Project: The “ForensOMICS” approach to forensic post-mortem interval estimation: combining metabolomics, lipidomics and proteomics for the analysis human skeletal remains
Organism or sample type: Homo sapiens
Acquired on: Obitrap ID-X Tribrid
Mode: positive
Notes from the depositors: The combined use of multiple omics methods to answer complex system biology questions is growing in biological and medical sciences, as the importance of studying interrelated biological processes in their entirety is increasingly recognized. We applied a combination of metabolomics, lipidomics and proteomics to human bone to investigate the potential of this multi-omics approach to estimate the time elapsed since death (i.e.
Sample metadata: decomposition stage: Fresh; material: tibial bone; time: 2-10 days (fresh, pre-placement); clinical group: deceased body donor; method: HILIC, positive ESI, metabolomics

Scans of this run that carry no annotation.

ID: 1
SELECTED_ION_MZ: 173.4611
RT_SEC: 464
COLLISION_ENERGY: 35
M/Z,rel_int
65.9593,0.909
84.1129,0.994
117.0231,1.000
119.9795,0.869
END

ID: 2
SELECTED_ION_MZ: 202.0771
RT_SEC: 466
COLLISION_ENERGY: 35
M/Z,rel_int
57.0430,0.029
95.9933,0.032
102.0910,0.040
111.9574,0.030
202.0770,1.000
END

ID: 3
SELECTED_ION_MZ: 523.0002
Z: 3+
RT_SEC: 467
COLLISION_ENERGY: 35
M/Z,rel_int
133.0852,0.588
135.1762,0.144
173.4603,1.000
177.1113,0.246
179.6731,0.155
182.7341,0.146
184.9289,0.154
185.7831,0.160
188.7440,0.159
197.6973,0.138
211.6324,0.159
216.7617,0.196
247.2661,0.159
262.5264,0.209
264.8960,0.183
283.0085,0.209
473.1352,0.223
509.6249,0.183
1011.8298,0.241
END

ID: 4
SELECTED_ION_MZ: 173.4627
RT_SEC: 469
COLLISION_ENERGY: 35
M/Z,rel_int
51.9174,0.783
75.0171,0.816
111.8434,0.944
126.9705,1.000
149.9277,0.846
END

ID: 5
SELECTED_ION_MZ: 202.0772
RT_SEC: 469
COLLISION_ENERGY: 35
M/Z,rel_int
53.0492,0.034
54.0024,0.028
59.0564,0.033
75.9510,0.032
94.0219,0.036
102.0908,0.048
105.0062,0.035
106.0414,0.029
125.9341,0.032
146.1416,0.030
157.9501,0.034
202.0770,1.000
END

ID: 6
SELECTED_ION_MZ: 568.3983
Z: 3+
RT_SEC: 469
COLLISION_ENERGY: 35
M/Z,rel_int
148.8214,0.421
159.1617,0.436
173.4594,1.000
175.2360,0.443
177.1108,0.502
197.8395,0.439
207.1686,0.405
227.2855,0.399
250.1271,0.446
254.8958,0.432
270.1822,0.502
332.8724,0.475
384.8757,0.548
392.5823,0.484
457.6641,0.496
551.4502,0.846
602.5738,0.463
927.4930,0.572
1690.0144,0.709
END

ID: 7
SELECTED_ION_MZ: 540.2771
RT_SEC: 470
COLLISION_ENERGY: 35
M/Z,rel_int
89.0591,1.000
129.8379,0.548
161.8271,0.595
190.1858,0.517
199.0709,0.807
214.1785,0.573
241.0690,0.541
288.0611,0.615
327.2007,0.614
367.1961,0.607
376.2473,0.636
452.2159,0.658
END

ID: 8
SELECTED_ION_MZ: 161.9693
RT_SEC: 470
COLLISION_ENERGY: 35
M/Z,rel_int
75.8768,0.221
85.0763,0.261
88.9609,0.223
91.9115,0.240
101.0705,1.000
129.8342,0.221
134.0311,0.231
148.9947,0.236
END

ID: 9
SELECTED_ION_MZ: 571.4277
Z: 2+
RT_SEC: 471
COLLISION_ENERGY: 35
M/Z,rel_int
110.0951,0.237
124.0403,0.296
133.0856,1.000
146.1323,0.399
147.3250,0.366
147.3339,0.392
147.3447,0.385
147.3530,0.944
147.3630,0.644
147.3717,0.645
161.5882,0.349
162.1375,0.372
173.4577,0.753
173.4647,0.545
203.7241,0.424
450.5732,0.527
487.3985,0.484
492.2876,0.446
END

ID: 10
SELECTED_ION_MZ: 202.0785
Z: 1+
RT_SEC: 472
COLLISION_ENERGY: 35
M/Z,rel_int
53.6824,0.025
55.6295,0.027
57.8089,0.035
81.3581,0.027
98.9019,0.033
102.0910,0.044
129.3983,0.028
173.4595,0.344
202.0771,1.000
END

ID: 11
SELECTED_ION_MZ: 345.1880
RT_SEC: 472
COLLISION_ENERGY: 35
M/Z,rel_int
120.9172,0.177
169.8847,0.142
172.1076,0.351
219.8197,0.173
255.9848,0.158
345.1879,1.000
END

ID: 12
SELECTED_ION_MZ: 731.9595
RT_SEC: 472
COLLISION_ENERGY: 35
M/Z,rel_int
87.0442,0.472
89.0600,1.000
133.0863,0.501
166.2100,0.211
177.1127,0.316
183.9876,0.222
185.1650,0.166
218.2361,0.215
224.9328,0.183
279.0025,0.189
504.9232,0.229
537.4717,0.190
575.5067,0.295
END

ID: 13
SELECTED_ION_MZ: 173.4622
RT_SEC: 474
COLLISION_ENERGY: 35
M/Z,rel_int
52.9195,0.395
62.2425,0.421
63.3861,0.430
63.5528,0.385
74.3849,0.378
85.1777,0.386
102.5183,0.390
117.1179,0.350
117.3160,0.419
117.3423,0.386
147.3326,0.459
147.3407,0.735
147.3501,0.588
147.3598,1.000
147.3688,0.694
160.5525,0.399
173.4650,0.497
END

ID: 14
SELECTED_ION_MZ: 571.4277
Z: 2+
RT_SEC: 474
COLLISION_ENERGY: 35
M/Z,rel_int
107.4929,0.053
109.6730,0.066
112.8305,0.054
115.3437,0.068
116.1177,0.063
121.1272,0.074
123.0337,0.074
126.4443,0.072
127.6084,0.065
131.0692,0.065
133.0853,0.266
135.1316,0.060
135.6210,0.077
139.7844,0.072
164.7353,0.073
168.5448,0.082
173.4571,1.000
173.4666,0.504
216.8782,0.096
241.6201,0.091
287.2548,0.081
329.0613,0.094
339.5125,0.104
697.4352,0.104
855.6691,0.096
961.4747,0.101
END

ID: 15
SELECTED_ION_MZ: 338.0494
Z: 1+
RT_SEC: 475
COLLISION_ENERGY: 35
M/Z,rel_int
62.5276,0.182
71.5585,0.149
90.1801,0.150
129.6754,0.186
153.7519,0.161
173.4587,1.000
173.4721,0.304
203.2879,0.152
213.7240,0.202
274.4689,0.169
302.6311,0.174
318.3254,0.176
END

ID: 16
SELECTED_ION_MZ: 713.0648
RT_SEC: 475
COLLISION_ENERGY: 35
M/Z,rel_int
89.0925,0.041
169.0725,0.038
177.0442,0.364
179.0412,0.411
181.0374,0.069
232.0440,0.085
233.1678,0.039
283.0513,0.368
285.0483,1.000
287.0454,0.546
336.0532,0.080
338.0520,0.360
340.0490,0.254
342.0456,0.049
368.4541,0.040
411.9349,0.057
END

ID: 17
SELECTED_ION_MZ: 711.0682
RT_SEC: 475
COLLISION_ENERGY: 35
M/Z,rel_int
89.0599,0.121
133.0860,0.048
177.0441,0.424
179.0412,0.318
193.0006,0.035
230.0470,0.088
232.0445,0.090
283.0512,0.672
285.0482,1.000
287.0452,0.238
327.2167,0.037
336.0553,0.161
338.0519,0.340
340.0490,0.130
368.0944,0.033
391.0536,0.036
475.1298,0.032
585.3076,0.032
587.1749,0.034
689.0072,0.036
END

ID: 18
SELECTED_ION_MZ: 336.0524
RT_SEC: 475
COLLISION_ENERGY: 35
M/Z,rel_int
59.9547,1.000
109.0613,0.830
145.9247,0.881
225.1061,0.960
END

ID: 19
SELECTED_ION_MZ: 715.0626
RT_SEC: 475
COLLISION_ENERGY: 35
M/Z,rel_int
88.0636,0.074
93.8943,0.042
177.0350,0.074
177.0441,0.339
177.0520,0.049
179.0412,0.479
181.0383,0.166
232.0439,0.061
272.1800,0.041
283.0510,0.275
285.0482,1.000
287.0453,0.876
289.0423,0.285
336.0540,0.083
338.0518,0.234
340.0493,0.321
342.0456,0.164
353.7165,0.037
362.7420,0.044
472.2086,0.041
548.7430,0.041
END

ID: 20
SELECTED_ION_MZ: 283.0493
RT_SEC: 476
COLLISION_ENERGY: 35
M/Z,rel_int
89.0593,1.000
177.8200,0.334
183.0380,0.272
190.9679,0.274
END

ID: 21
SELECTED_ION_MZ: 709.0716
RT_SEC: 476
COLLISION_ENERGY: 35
M/Z,rel_int
89.0598,0.062
96.9102,0.032
136.9930,0.035
148.9862,0.037
177.0442,0.504
177.9126,0.038
179.0414,0.134
230.0475,0.081
255.9568,0.036
283.0513,1.000
285.0483,0.606
332.8668,0.037
336.0548,0.264
338.0522,0.223
339.0104,0.037
389.0573,0.045
406.9269,0.036
486.2291,0.033
616.4837,0.038
619.5836,0.035
621.2194,0.040
END

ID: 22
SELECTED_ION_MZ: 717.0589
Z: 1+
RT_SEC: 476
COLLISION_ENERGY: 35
M/Z,rel_int
154.0687,0.048
177.0440,0.368
179.0413,1.000
181.0382,0.529
189.0506,0.063
194.9652,0.049
200.7844,0.052
283.0506,0.089
285.0484,0.321
287.0453,0.667
289.0426,0.257
307.7041,0.055
338.0519,0.229
340.0492,0.392
342.0461,0.303
354.2852,0.059
525.9940,0.054
618.4926,0.054
END

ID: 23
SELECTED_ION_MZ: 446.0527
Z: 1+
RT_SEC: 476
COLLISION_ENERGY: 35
M/Z,rel_int
66.9346,0.498
76.0865,0.553
88.0631,1.000
167.9838,0.565
177.0432,0.858
224.8435,0.580
258.9869,0.608
340.1557,0.552
343.3245,0.637
END

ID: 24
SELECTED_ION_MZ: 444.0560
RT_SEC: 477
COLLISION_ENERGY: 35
M/Z,rel_int
71.0367,0.851
74.0964,0.406
88.0631,1.000
97.9095,0.413
104.8944,0.385
132.1462,0.431
177.0432,0.555
179.0397,0.730
184.8287,0.414
222.0802,0.406
366.6581,0.446
END

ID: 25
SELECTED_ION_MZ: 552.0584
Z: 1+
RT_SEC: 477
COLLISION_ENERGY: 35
M/Z,rel_int
75.0159,0.181
77.0167,0.173
82.0221,0.197
89.0594,0.345
177.0429,1.000
179.0396,0.787
251.0132,0.202
260.2773,0.182
273.1957,0.191
283.0495,0.542
285.0464,0.823
287.0438,0.314
321.7015,0.197
338.0496,0.321
340.0475,0.285
353.9441,0.223
END

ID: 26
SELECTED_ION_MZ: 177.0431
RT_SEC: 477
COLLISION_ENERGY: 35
M/Z,rel_int
53.1319,0.103
60.2861,0.157
65.2308,0.118
65.2565,0.106
74.2208,0.104
75.6333,0.124
76.2481,0.120
85.6098,0.124
104.8227,0.107
107.5820,0.120
131.5031,0.149
137.1913,0.112
156.8172,0.114
158.8741,0.127
173.4583,1.000
173.4674,0.169
END

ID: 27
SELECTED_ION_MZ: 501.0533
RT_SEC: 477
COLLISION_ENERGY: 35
M/Z,rel_int
88.9096,0.129
90.0602,0.244
127.9140,0.140
177.0428,0.364
179.0400,1.000
181.0371,0.406
254.8259,0.143
266.7198,0.132
273.1084,0.139
285.0451,0.183
287.0423,0.153
297.2578,0.127
301.9087,0.140
320.3923,0.140
331.9766,0.151
END

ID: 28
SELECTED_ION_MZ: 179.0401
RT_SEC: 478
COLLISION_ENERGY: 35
M/Z,rel_int
53.5583,0.464
54.2063,0.507
56.1050,0.452
75.2244,0.528
78.6851,0.483
79.9348,0.464
89.7767,0.528
90.6200,0.529
117.6199,0.454
119.6260,0.457
124.5603,0.448
146.1964,0.502
164.0397,0.811
173.4641,1.000
END

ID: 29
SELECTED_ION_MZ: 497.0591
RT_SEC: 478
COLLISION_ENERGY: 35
M/Z,rel_int
90.9760,0.135
177.0427,1.000
179.0396,0.580
283.0500,0.323
285.0457,0.290
373.0559,0.169
END

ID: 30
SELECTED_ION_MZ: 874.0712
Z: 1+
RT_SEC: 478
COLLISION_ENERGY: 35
M/Z,rel_int
114.8617,0.400
128.0763,0.375
177.9791,0.482
179.0401,0.603
186.1879,0.625
203.2372,0.523
233.8751,0.730
283.0490,0.712
285.0456,0.833
287.0433,1.000
338.0504,0.541
393.0491,0.817
537.0563,0.562
585.2725,0.636
757.3829,0.636
END

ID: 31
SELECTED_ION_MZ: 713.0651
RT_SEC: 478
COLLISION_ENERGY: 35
M/Z,rel_int
89.0599,0.030
177.0441,0.886
179.0412,1.000
181.0382,0.252
194.2399,0.026
198.8787,0.025
230.0475,0.025
232.0443,0.035
283.0513,0.333
285.0483,0.657
287.0454,0.367
289.0421,0.055
336.0548,0.118
338.0518,0.458
339.0499,0.036
340.0491,0.351
342.0462,0.099
538.8787,0.030
616.9745,0.026
END

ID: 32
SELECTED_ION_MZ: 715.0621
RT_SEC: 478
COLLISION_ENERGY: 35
M/Z,rel_int
88.0637,0.034
94.0253,0.029
100.9447,0.032
153.0359,0.031
164.0541,0.033
177.0443,0.315
179.0412,0.440
181.0385,0.181
206.1249,0.035
218.0320,0.039
232.0443,0.065
234.0419,0.043
283.0514,0.236
285.0484,1.000
287.0454,0.887
289.0425,0.243
291.0370,0.035
338.0518,0.242
340.0493,0.334
342.0466,0.153
391.0563,0.058
393.0522,0.047
450.8545,0.032
455.4744,0.035
498.9563,0.034
END

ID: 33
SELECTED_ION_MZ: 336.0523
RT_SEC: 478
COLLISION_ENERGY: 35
M/Z,rel_int
68.1149,0.212
93.5592,0.180
95.2815,0.169
101.1915,0.227
135.0173,0.236
156.6576,0.243
159.6737,0.182
173.4621,1.000
176.3673,0.195
188.4545,0.189
200.5537,0.209
202.7430,0.186
238.9776,0.207
239.6693,0.205
END

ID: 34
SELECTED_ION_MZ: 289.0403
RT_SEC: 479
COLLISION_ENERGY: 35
M/Z,rel_int
57.0696,1.000
78.9653,0.524
140.9251,0.534
171.1371,0.951
181.0428,0.583
187.2174,0.587
270.0583,0.607
END

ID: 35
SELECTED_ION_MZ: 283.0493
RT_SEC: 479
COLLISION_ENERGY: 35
M/Z,rel_int
82.0619,0.398
89.0593,1.000
136.0105,0.393
151.9040,0.356
164.9928,0.481
END

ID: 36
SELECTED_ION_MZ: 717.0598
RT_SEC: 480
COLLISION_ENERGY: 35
M/Z,rel_int
96.0283,0.086
159.9764,0.089
177.0441,0.183
179.0412,0.408
181.0384,0.318
251.1063,0.103
285.0484,0.665
287.0454,1.000
289.0424,0.376
328.3104,0.092
340.0507,0.303
342.0461,0.203
422.5161,0.093
569.3586,0.103
569.7404,0.122
624.4557,0.101
640.8555,0.111
END

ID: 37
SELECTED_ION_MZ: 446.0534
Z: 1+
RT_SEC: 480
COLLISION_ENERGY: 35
M/Z,rel_int
71.0368,0.978
77.0324,0.818
78.9387,0.715
88.0632,0.875
93.1114,0.708
107.1303,0.767
117.1274,0.796
177.0428,1.000
202.1232,0.807
374.2541,0.909
END

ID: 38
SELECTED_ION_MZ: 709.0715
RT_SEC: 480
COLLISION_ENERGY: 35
M/Z,rel_int
89.0597,0.201
133.0867,0.113
136.0274,0.077
167.2009,0.094
177.0441,0.726
179.0407,0.173
190.8443,0.082
283.0513,1.000
285.0482,0.677
336.0550,0.383
338.0511,0.184
360.2624,0.086
410.1410,0.081
629.0227,0.097
END

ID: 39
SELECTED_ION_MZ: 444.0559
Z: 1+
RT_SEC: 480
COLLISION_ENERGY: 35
M/Z,rel_int
72.0045,0.893
177.0430,1.000
250.1738,0.885
350.7259,0.810
END

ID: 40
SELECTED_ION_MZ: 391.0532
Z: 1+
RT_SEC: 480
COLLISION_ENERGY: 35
M/Z,rel_int
79.9533,0.667
80.0005,0.667
149.0228,0.935
319.8455,0.719
367.0559,1.000
END

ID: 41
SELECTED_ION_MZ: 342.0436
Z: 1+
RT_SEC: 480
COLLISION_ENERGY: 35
M/Z,rel_int
71.0872,0.873
87.0438,0.906
116.0496,1.000
151.0731,0.957
181.7843,0.815
314.8318,0.874
END

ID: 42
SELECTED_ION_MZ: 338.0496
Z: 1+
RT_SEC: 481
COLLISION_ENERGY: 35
M/Z,rel_int
61.9658,1.000
142.1407,0.786
221.1776,0.917
308.1293,0.971
END

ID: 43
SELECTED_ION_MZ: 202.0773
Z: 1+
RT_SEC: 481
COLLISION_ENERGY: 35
M/Z,rel_int
53.0882,0.037
65.9906,0.029
71.8157,0.036
73.6896,0.033
95.5291,0.031
99.7371,0.031
102.6214,0.034
107.4029,0.037
114.6267,0.031
147.3428,0.048
147.3536,0.046
147.3627,0.072
147.3733,0.041
147.3816,0.037
149.4180,0.035
173.4594,0.058
173.4668,0.037
178.7971,0.035
202.0770,1.000
END

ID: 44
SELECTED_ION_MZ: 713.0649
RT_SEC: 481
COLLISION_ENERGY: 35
M/Z,rel_int
138.1061,0.339
175.1170,0.377
177.0438,0.458
179.0411,0.601
283.0512,0.391
285.0480,1.000
287.0449,0.474
315.7818,0.375
338.0514,0.536
431.3172,0.444
433.8767,0.377
441.6795,0.381
509.1941,0.358
519.8755,0.362
557.7405,0.434
701.8557,0.395
END

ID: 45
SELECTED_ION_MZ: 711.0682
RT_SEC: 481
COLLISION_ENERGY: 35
M/Z,rel_int
87.0443,0.198
89.0599,1.000
133.0863,0.558
174.1092,0.198
177.0455,0.231
177.1123,0.261
185.7882,0.239
285.0470,0.469
326.9039,0.227
333.7284,0.211
371.9217,0.213
442.5085,0.235
583.5635,0.247
598.3954,0.219
664.0092,0.229
END

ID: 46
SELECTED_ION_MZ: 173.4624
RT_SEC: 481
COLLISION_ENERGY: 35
M/Z,rel_int
53.6332,0.416
54.6801,0.409
60.2613,0.433
65.9649,0.438
70.3906,0.475
70.6888,0.461
73.4130,0.432
75.7290,0.412
99.9483,0.394
123.2821,0.398
147.3413,0.492
147.3508,0.868
147.3616,1.000
147.3706,0.529
147.3901,0.436
154.5093,0.454
173.4642,0.640
END

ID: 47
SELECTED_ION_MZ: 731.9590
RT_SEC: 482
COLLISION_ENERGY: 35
M/Z,rel_int
87.0442,0.263
89.0572,0.394
89.0600,1.000
93.9250,0.229
111.9845,0.249
133.0864,0.915
140.0323,0.248
222.8007,0.273
495.6903,0.271
501.2084,0.252
702.7966,0.250
END

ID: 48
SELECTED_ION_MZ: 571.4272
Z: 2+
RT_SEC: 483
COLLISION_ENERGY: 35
M/Z,rel_int
111.4830,0.195
113.5807,0.259
131.9124,0.295
133.0854,1.000
168.5768,0.342
173.4576,0.788
178.6236,0.267
208.3472,0.303
214.7248,0.276
221.1374,0.420
235.3485,0.305
250.5357,0.320
311.1342,0.513
382.1706,0.356
409.5339,0.332
413.1538,0.315
END

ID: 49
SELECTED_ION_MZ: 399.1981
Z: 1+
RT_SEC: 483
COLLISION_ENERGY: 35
M/Z,rel_int
70.0648,1.000
75.9453,0.569
131.0812,0.638
177.2051,0.679
200.1764,0.621
253.8011,0.668
END

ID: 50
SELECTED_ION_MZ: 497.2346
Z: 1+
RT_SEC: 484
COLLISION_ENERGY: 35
M/Z,rel_int
83.8806,0.056
89.0592,0.079
443.9229,0.071
497.2352,1.000
END

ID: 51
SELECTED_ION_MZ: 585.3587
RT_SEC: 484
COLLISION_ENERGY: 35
M/Z,rel_int
86.0959,0.500
112.8958,0.286
189.0864,1.000
199.1800,0.342
284.1960,0.642
353.9884,0.280
369.2861,0.401
397.2811,0.357
403.8020,0.308
433.1068,0.305
436.1813,0.282
END
